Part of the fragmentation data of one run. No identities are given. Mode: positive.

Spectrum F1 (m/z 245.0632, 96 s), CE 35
- dominant (above 50% of base peak): 245.0644
- major (20-50%): 57.0700
- minor (5-20%): 188.8844, 134.0452, 68.1007, 109.0880

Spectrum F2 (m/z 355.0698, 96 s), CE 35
- dominant (above 50% of base peak): 73.0472, 91.0577, 355.0715, 285.0111
- major (20-50%): 150.0049, 149.9787, 149.9961, 150.0115, 130.1633, 351.4071
- minor (5-20%): 54.0502, 298.8607, 268.9795, 56.0159, 108.0613

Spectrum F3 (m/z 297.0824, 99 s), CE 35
- dominant (above 50% of base peak): 283.0315, 267.0004, 73.0472, 281.0518
- major (20-50%): 225.0434, 91.0576
- minor (5-20%): 151.8641, 265.0200, 243.1642, 57.8937

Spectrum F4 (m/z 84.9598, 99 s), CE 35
- dominant (above 50% of base peak): 53.9021, 67.0545, 50.3867, 64.4156, 57.6094, 54.2135, 66.0560

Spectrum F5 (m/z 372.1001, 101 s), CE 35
- dominant (above 50% of base peak): 73.0472, 91.0578, 286.0109, 356.0719
- major (20-50%): 285.0108, 269.9792
- minor (5-20%): 92.0571, 268.9789, 74.0468, 74.0505, 355.0712, 300.0633, 92.0608
- trace (below 5%): 268.0005, 61.0107, 284.0316, 149.0449, 304.0203

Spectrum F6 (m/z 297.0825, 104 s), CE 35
- dominant (above 50% of base peak): 283.0316, 281.0524, 267.0001, 73.0472
- major (20-50%): 91.0577, 225.0438
- minor (5-20%): 265.0212, 196.8356, 199.8567, 221.1333

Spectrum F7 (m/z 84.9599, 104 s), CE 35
- dominant (above 50% of base peak): 56.9650, 60.0394, 76.9948, 68.5314, 50.4494

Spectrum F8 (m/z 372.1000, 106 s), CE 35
- dominant (above 50% of base peak): 73.0472, 91.0578, 286.0108, 356.0717
- major (20-50%): 285.0108
- minor (5-20%): 269.9797, 74.0468, 268.9795, 92.0572, 74.0505, 92.0609, 300.0629, 355.0708
- trace (below 5%): 61.0106, 167.0555, 284.0317, 149.0451, 268.0004

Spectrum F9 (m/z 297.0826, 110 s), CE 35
- dominant (above 50% of base peak): 283.0316, 267.0001, 73.0473, 281.0520
- major (20-50%): 225.0438, 91.0577
- minor (5-20%): 265.0209, 294.3371, 114.8720, 50.9324

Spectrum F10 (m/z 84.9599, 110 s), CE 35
- dominant (above 50% of base peak): 67.0546, 56.9652, 59.1056

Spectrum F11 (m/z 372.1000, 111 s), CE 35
- dominant (above 50% of base peak): 73.0472, 91.0578, 286.0109, 356.0717
- major (20-50%): 285.0107, 269.9794
- minor (5-20%): 268.9792, 74.0468, 74.0506, 92.0572, 92.0610, 355.0713, 300.0632
- trace (below 5%): 268.0003, 167.0559, 284.0313, 61.0108, 62.9900

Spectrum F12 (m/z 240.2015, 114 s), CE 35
- dominant (above 50% of base peak): 77.9959, 54.0447, 65.0079

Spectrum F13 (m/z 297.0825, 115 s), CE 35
- dominant (above 50% of base peak): 283.0315, 267.0001, 73.0473, 281.0520
- major (20-50%): 91.0577, 225.0439
- minor (5-20%): 265.0213, 80.0878, 278.1652, 168.0904, 154.8591, 99.8648

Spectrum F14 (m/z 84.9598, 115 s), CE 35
- dominant (above 50% of base peak): 52.8821, 78.9329, 66.4953

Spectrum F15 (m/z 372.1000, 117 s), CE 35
- dominant (above 50% of base peak): 73.0472, 91.0579, 356.0719, 286.0109
- major (20-50%): 285.0109, 269.9797
- minor (5-20%): 74.0468, 92.0571, 268.9795, 74.0505, 92.0609, 355.0712, 300.0637
- trace (below 5%): 61.0106, 268.0002, 75.0264, 284.0314, 282.0537

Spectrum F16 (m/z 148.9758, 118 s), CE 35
- dominant (above 50% of base peak): 84.9602
- major (20-50%): 97.0081
- minor (5-20%): 78.9973, 111.0237, 56.9651, 125.0031, 102.9707, 106.9924, 60.9867, 87.0608
- trace (below 5%): 79.0546, 65.0389

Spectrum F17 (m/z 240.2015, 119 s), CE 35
- dominant (above 50% of base peak): 143.0656, 165.9766, 55.9667, 64.0257

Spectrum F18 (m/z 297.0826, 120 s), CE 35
- dominant (above 50% of base peak): 283.0316, 267.0004, 281.0525, 73.0472
- major (20-50%): 91.0577, 225.0440
- minor (5-20%): 265.0209, 81.0700, 93.9351, 226.9688, 79.0049, 91.9099, 148.9599

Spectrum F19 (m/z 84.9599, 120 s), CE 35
- dominant (above 50% of base peak): 73.9343, 54.5904, 79.0956, 74.4565, 63.4793

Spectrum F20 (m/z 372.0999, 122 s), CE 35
- dominant (above 50% of base peak): 73.0472, 91.0579, 356.0717, 286.0107
- major (20-50%): 285.0107
- minor (5-20%): 269.9791, 92.0571, 74.0468, 268.9795, 355.0713, 92.0609, 74.0506, 300.0641
- trace (below 5%): 299.0626, 75.0263, 61.0107, 149.0453, 268.0005

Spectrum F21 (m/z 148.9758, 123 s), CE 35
- dominant (above 50% of base peak): 84.9602
- major (20-50%): 97.0082, 111.0236
- minor (5-20%): 78.9973, 56.9650, 102.9708, 60.9868, 125.0029, 93.0129, 68.0658, 110.9867

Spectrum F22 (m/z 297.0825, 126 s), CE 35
- dominant (above 50% of base peak): 283.0316, 266.9998, 281.0518, 73.0473
- major (20-50%): 91.0579
- minor (5-20%): 225.0431, 265.0210, 135.8252, 98.8600, 85.0009, 119.0453

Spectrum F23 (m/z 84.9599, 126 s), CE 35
- dominant (above 50% of base peak): 58.5690, 72.2981, 67.2134, 51.4126, 78.9462, 56.0377, 58.7226, 73.6736, 55.3264, 63.8525

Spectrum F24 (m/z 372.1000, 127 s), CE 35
- dominant (above 50% of base peak): 73.0472, 91.0578, 356.0717, 286.0108
- major (20-50%): 285.0107, 269.9791
- minor (5-20%): 74.0468, 268.9797, 92.0571, 92.0609, 74.0504, 355.0713, 300.0627, 268.0001
- trace (below 5%): 266.9996, 167.0559, 299.0628, 61.0106

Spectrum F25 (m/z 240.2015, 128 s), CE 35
- dominant (above 50% of base peak): 240.2025, 104.7169, 113.3620, 190.8410, 57.7410, 63.9559, 176.7061, 77.6804, 69.7499, 72.3605

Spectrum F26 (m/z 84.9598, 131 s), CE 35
- dominant (above 50% of base peak): 62.8486, 77.3774, 76.7243

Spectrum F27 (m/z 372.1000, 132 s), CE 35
- dominant (above 50% of base peak): 73.0472, 91.0579, 356.0717, 286.0108
- major (20-50%): 285.0109, 269.9793
- minor (5-20%): 74.0468, 92.0572, 268.9796, 74.0505, 92.0610, 300.0641
- trace (below 5%): 355.0720, 268.0004, 61.0107, 284.0319, 304.0208, 167.0557

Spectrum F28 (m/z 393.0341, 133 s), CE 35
- dominant (above 50% of base peak): 174.9920, 275.0087
- major (20-50%): 156.9814, 193.0028
- minor (5-20%): 256.9981, 56.9651
- trace (below 5%): 121.9061, 235.8187, 347.2693, 128.9862, 99.8562, 148.8719, 138.0840, 55.0818, 273.7099

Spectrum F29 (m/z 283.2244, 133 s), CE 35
- dominant (above 50% of base peak): 283.2263
- major (20-50%): 69.0701
- minor (5-20%): 81.0702, 95.0860, 116.9902, 107.0859, 264.2737, 84.0810, 176.0968, 64.9080, 178.0646, 154.8714, 121.1022

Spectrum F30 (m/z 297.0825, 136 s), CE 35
- dominant (above 50% of base peak): 266.9997, 283.0317, 281.0522, 73.0473
- major (20-50%): 91.0576, 179.0135, 225.0436, 196.9735
- minor (5-20%): 261.0192, 133.0078, 229.0025, 265.0210, 227.7597, 61.9414, 151.1042, 167.8133

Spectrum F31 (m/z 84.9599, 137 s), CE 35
- dominant (above 50% of base peak): 71.9811, 73.0620, 80.5762

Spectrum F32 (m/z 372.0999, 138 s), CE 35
- dominant (above 50% of base peak): 73.0472, 91.0578, 356.0717, 286.0109
- major (20-50%): 285.0109, 269.9790
- minor (5-20%): 74.0468, 268.9792, 92.0572, 92.0610, 74.0506, 355.0710, 300.0629
- trace (below 5%): 268.0004, 61.0106, 267.0000, 299.0624, 284.0322

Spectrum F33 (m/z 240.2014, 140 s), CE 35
- dominant (above 50% of base peak): 203.9318, 134.1151, 51.0098, 113.9791

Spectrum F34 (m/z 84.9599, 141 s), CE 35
- dominant (above 50% of base peak): 75.2411

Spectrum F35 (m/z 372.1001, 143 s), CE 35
- dominant (above 50% of base peak): 73.0472, 91.0578, 356.0718, 286.0107
- major (20-50%): 285.0107, 269.9793
- minor (5-20%): 268.9795, 74.0469, 92.0571, 74.0505, 355.0715, 92.0608, 300.0633
- trace (below 5%): 267.9999, 299.0627, 287.0077, 61.0106, 149.0452

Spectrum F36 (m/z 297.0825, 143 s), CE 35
- dominant (above 50% of base peak): 281.0521, 283.0311, 267.0000, 73.0472
- major (20-50%): 91.0578, 225.0436
- minor (5-20%): 265.0210, 216.9253, 184.0666, 127.9231, 87.8992, 87.9474

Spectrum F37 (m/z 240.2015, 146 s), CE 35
- dominant (above 50% of base peak): 207.3546, 137.1731, 150.0747, 175.3661, 78.4910, 95.3595, 92.4768

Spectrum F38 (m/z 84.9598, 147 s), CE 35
- dominant (above 50% of base peak): 54.6364, 58.8310, 80.4099

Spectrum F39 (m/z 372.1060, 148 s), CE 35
- dominant (above 50% of base peak): 73.0472, 91.0579, 286.0108, 356.0719
- major (20-50%): 285.0108
- minor (5-20%): 269.9791, 92.0572, 74.0469, 268.9794, 74.0505, 300.0626, 92.0610, 355.0715, 268.0003
- trace (below 5%): 61.0107, 149.0451, 299.0636, 284.0322

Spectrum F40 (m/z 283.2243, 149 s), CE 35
- dominant (above 50% of base peak): 283.2258
- minor (5-20%): 57.0702, 69.0702, 71.0858, 84.0811, 55.0546, 97.1014, 95.0857, 135.1172, 66.9264, 81.0386

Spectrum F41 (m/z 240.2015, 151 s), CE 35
- dominant (above 50% of base peak): 147.0952, 64.8930, 172.1482, 93.0749, 101.9089

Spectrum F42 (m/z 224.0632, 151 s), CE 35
- dominant (above 50% of base peak): 210.0119
- major (20-50%): 73.0472, 224.0643, 209.0122, 149.9770, 149.9928, 150.0012, 213.8997

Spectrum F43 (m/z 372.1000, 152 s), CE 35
- dominant (above 50% of base peak): 73.0472, 91.0578, 286.0107, 356.0717
- major (20-50%): 285.0107
- minor (5-20%): 269.9795, 74.0468, 92.0571, 268.9797, 74.0506, 355.0717, 92.0609, 300.0626, 268.0007
- trace (below 5%): 61.0106, 299.0630, 149.0453, 357.0687

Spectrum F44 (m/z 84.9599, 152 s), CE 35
- dominant (above 50% of base peak): 67.0545, 54.6941, 73.9677, 70.2629, 69.1094, 76.8391

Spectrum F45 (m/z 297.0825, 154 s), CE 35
- dominant (above 50% of base peak): 283.0314, 73.0473, 266.9999, 281.0520
- major (20-50%): 225.0439, 91.0576
- minor (5-20%): 265.0214, 101.9821, 123.8595

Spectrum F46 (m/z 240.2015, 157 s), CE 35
- dominant (above 50% of base peak): 144.0341, 85.8790, 80.9673, 56.9408

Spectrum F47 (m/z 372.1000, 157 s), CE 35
- dominant (above 50% of base peak): 73.0472, 91.0579, 286.0110, 356.0720
- major (20-50%): 285.0109, 269.9793
- minor (5-20%): 74.0468, 92.0571, 268.9795, 74.0505, 355.0710, 92.0609, 300.0640
- trace (below 5%): 267.0000, 149.0451, 299.0620, 267.9999, 61.0107

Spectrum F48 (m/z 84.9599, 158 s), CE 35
- dominant (above 50% of base peak): 56.9651, 53.9177, 75.0187, 62.0208, 63.0442

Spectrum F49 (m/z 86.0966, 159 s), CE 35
- dominant (above 50% of base peak): 78.8915

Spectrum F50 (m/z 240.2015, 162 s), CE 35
- dominant (above 50% of base peak): 62.4339, 143.3724, 177.4135, 54.0491, 51.3070, 225.8234, 158.9288, 114.2368, 157.6221, 215.6537, 119.5909, 80.5444

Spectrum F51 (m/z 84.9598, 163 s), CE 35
- dominant (above 50% of base peak): 74.5256, 77.9120

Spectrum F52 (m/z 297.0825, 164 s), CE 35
- dominant (above 50% of base peak): 283.0316, 267.0002, 281.0522, 73.0472
- major (20-50%): 91.0577, 225.0439
- minor (5-20%): 252.9360, 143.0547, 120.0190

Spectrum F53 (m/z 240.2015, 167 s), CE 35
- dominant (above 50% of base peak): 83.2408, 106.9563, 64.7990, 75.7813, 65.9564, 52.4590, 88.9848, 126.6649, 75.4952, 61.2566, 102.5821, 74.6037, 63.6588, 59.2254, 64.3904, 114.5704, 66.3291

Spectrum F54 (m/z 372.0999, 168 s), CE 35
- dominant (above 50% of base peak): 73.0472, 91.0579, 286.0109, 356.0717
- major (20-50%): 285.0108, 269.9794
- minor (5-20%): 74.0469, 92.0571, 268.9795, 355.0710, 74.0506, 92.0609, 300.0638
- trace (below 5%): 268.0001, 266.9999, 149.0452, 61.0107, 287.0080

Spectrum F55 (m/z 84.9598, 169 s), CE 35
- dominant (above 50% of base peak): 50.7066, 57.6067, 70.5019, 61.1440, 56.9650, 64.3215, 56.2631

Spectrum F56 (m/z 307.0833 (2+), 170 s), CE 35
- dominant (above 50% of base peak): 84.0448, 130.0504
- major (20-50%): 231.0442, 177.0335
- minor (5-20%): 355.0755, 76.0397, 235.0214, 179.0490, 243.0443, 131.0457, 185.0387, 162.0225, 257.0778, 76.0219, 199.0722
- trace (below 5%): 140.0171, 211.0214, 409.0856

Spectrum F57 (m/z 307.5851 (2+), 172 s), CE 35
- dominant (above 50% of base peak): 84.0449, 130.0505
- major (20-50%): 231.0443, 177.0335
- minor (5-20%): 355.0756, 76.0397, 235.0214, 179.0492, 243.0443, 131.0457, 162.0225, 76.0220, 257.0780, 185.0386
- trace (below 5%): 211.0215, 85.0482, 140.0170, 199.0722

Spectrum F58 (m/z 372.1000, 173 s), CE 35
- dominant (above 50% of base peak): 73.0472, 91.0578, 286.0107, 356.0716
- major (20-50%): 285.0108, 269.9792
- minor (5-20%): 268.9794, 74.0464, 92.0569, 74.0505, 355.0711, 92.0607, 300.0629, 268.0002
- trace (below 5%): 284.0315, 266.9999, 287.0077, 304.0215

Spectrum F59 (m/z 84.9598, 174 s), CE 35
- dominant (above 50% of base peak): 56.9650, 63.7089, 83.0253, 59.6757, 59.1320, 62.1080, 67.3420

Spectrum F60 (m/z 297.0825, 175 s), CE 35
- dominant (above 50% of base peak): 283.0312, 281.0522, 73.0473, 267.0000
- major (20-50%): 91.0575, 225.0437, 265.0209
- minor (5-20%): 55.0616, 74.8875, 110.9538

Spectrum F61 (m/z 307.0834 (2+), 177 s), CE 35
- dominant (above 50% of base peak): 84.0449, 130.0505
- major (20-50%): 231.0443
- minor (5-20%): 177.0336, 355.0754, 76.0398, 235.0215, 179.0492, 185.0386, 162.0226, 76.0220, 131.0457, 243.0446, 257.0781, 140.0170
- trace (below 5%): 211.0214, 85.0402, 131.9940

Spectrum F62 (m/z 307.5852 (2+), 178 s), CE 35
- dominant (above 50% of base peak): 84.0449, 130.0505
- major (20-50%): 231.0444, 177.0335
- minor (5-20%): 355.0756, 76.0398, 235.0215, 179.0492, 131.0457, 257.0779, 243.0443, 162.0225, 76.0220, 185.0387
- trace (below 5%): 85.0482, 209.0057, 140.0170, 211.0216

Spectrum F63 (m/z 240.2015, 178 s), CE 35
- dominant (above 50% of base peak): 68.3403, 152.2328, 57.1954, 181.8885, 94.8134, 52.5829, 106.3357, 172.6416, 199.0954, 192.4100, 98.7430, 61.3091, 64.8171

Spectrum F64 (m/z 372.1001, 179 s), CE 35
- dominant (above 50% of base peak): 73.0473, 91.0579, 356.0721, 286.0109
- major (20-50%): 285.0109, 269.9793
- minor (5-20%): 74.0469, 268.9794, 92.0572, 74.0506, 355.0713, 92.0610, 61.0107, 300.0644, 268.0002
- trace (below 5%): 266.9994, 149.0453, 299.0628

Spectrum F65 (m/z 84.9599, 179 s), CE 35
- dominant (above 50% of base peak): 76.1888, 56.9650, 72.2983, 55.4903

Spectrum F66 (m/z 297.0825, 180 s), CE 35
- dominant (above 50% of base peak): 267.0001, 283.0314, 281.0525, 73.0473
- major (20-50%): 91.0576, 225.0437
- minor (5-20%): 265.0206, 227.0230, 229.0018, 81.0702, 50.9616, 180.1344, 200.9460, 202.0212, 66.0612

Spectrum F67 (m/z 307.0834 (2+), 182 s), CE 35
- dominant (above 50% of base peak): 84.0449, 130.0504
- major (20-50%): 231.0443
- minor (5-20%): 177.0334, 355.0755, 76.0397, 235.0213, 179.0491, 131.0457, 243.0443, 162.0226, 76.0220, 257.0780, 185.0385, 199.0719
- trace (below 5%): 85.0400, 140.0171, 233.0599

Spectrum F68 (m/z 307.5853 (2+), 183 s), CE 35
- dominant (above 50% of base peak): 84.0449, 130.0504
- major (20-50%): 231.0443
- minor (5-20%): 177.0335, 76.0397, 355.0753, 179.0491, 235.0214, 131.0457, 257.0776, 162.0226, 243.0443, 185.0387, 76.0220, 140.0170
- trace (below 5%): 85.0481, 211.0210, 131.0537

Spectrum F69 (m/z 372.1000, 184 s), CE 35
- dominant (above 50% of base peak): 73.0472, 91.0578, 286.0108, 356.0721
- major (20-50%): 285.0108, 269.9789
- minor (5-20%): 268.9793, 74.0468, 92.0572, 74.0505, 355.0710, 92.0610, 300.0630
- trace (below 5%): 61.0107, 284.0317, 267.0001, 167.0563, 268.0004

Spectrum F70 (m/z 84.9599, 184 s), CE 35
- dominant (above 50% of base peak): 84.5910

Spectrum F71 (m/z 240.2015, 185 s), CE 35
- dominant (above 50% of base peak): 82.0024, 54.0858, 161.9850, 176.1243

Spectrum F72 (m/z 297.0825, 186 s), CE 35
- dominant (above 50% of base peak): 281.0521, 283.0315, 267.0000, 73.0472
- major (20-50%): 91.0577, 225.0436
- minor (5-20%): 265.0204, 223.0276, 193.2121, 233.8088, 277.7021, 108.0095, 128.8803, 240.9126, 73.9230, 261.7623

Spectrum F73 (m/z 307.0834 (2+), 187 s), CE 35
- dominant (above 50% of base peak): 84.0449, 130.0505
- major (20-50%): 231.0443, 177.0336
- minor (5-20%): 355.0754, 76.0398, 235.0214, 179.0492, 243.0445, 131.0457, 185.0387, 162.0226, 76.0220, 257.0777, 140.0170
- trace (below 5%): 85.0401, 199.0722, 211.0214

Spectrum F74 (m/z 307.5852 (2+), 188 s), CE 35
- dominant (above 50% of base peak): 84.0449, 130.0505
- major (20-50%): 231.0442, 177.0336
- minor (5-20%): 76.0397, 355.0754, 235.0215, 179.0491, 131.0457, 257.0778, 162.0226, 243.0444, 185.0386, 76.0220
- trace (below 5%): 211.0214, 140.0170, 85.0482, 85.0400

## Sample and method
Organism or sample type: Vibrio cholerae
Instrument: Thermo Fusion Orbitrap
Strain: N16961 background
Material: bacterial cells
Method: rp pos
This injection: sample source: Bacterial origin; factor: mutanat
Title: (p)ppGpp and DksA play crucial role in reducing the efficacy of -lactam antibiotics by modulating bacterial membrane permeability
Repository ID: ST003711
